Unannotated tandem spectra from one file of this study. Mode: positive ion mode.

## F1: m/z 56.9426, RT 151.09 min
# Top [70-100%]
55.935
# Mid [10-30%]
56.049; 56.942
# Low [0-10%]
55.961

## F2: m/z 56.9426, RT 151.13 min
# Top [70-100%]
55.935
# High [30-70%]
56.050; 56.942
# Low [0-10%]
55.970

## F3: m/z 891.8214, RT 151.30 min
# Top [70-100%]
891.813
# Mid [10-30%]
247.241; 517.859
# Low [0-10%]
69.068; 201.100; 230.248; 415.892; 447.897; 483.803; 536.798; 540.884; 551.724; 556.073; 604.532; 679.038; 687.848; 782.573; 848.016; 857.893; 859.457; 874.680; 888.627

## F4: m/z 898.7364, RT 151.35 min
# Top [70-100%]
898.732
# Low [0-10%]
475.220; 686.626

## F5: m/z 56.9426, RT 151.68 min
# Top [70-100%]
56.942
# High [30-70%]
41.039

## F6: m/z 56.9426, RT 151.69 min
# Top [70-100%]
55.935
# Mid [10-30%]
56.049; 56.942
# Low [0-10%]
56.184

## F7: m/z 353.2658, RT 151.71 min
# Top [70-100%]
353.264
# High [30-70%]
80.947; 90.975; 97.025; 264.803
# Mid [10-30%]
57.069; 109.102; 110.104; 142.999; 143.026; 222.007; 336.270
# Low [0-10%]
91.001; 97.071; 121.097; 216.898; 263.066; 264.857; 307.045; 321.208

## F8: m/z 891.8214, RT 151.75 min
# Top [70-100%]
891.820
# Mid [10-30%]
335.211; 452.979; 578.523
# Low [0-10%]
442.867; 453.046; 484.852; 505.266; 518.852; 541.269; 562.888; 577.508; 644.784; 871.323

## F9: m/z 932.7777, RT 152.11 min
# Top [70-100%]
932.773
# High [30-70%]
74.097
# Low [0-10%]
46.065; 72.080; 75.101; 90.974; 109.100; 222.979; 240.035; 442.859; 599.504; 612.907; 618.824; 664.187; 675.520; 676.536; 804.696

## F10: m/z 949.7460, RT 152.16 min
# Top [70-100%]
881.754
# Mid [10-30%]
90.976; 882.766
# Low [0-10%]
46.064; 90.089; 91.083; 158.961; 226.950; 362.916; 441.901; 446.894; 732.983; 756.614; 786.849; 833.562; 881.578; 881.879; 882.247; 882.434; 882.879; 885.619; 949.733

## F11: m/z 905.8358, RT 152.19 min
# Top [70-100%]
46.066
# Low [0-10%]
47.069; 55.053; 241.228; 310.881; 362.930; 605.557; 607.575; 634.868

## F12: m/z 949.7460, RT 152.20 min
# Top [70-100%]
881.752
# Mid [10-30%]
90.090; 882.755; 949.733
# Low [0-10%]
88.110; 226.948; 401.250; 430.910; 459.866; 599.503; 610.848; 649.509; 678.785; 746.746; 784.733; 809.584; 813.793; 882.000; 882.216; 883.317; 883.448; 933.960

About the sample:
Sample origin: Homo sapiens
MS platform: 6545 Q-TOF LC/MS
Title: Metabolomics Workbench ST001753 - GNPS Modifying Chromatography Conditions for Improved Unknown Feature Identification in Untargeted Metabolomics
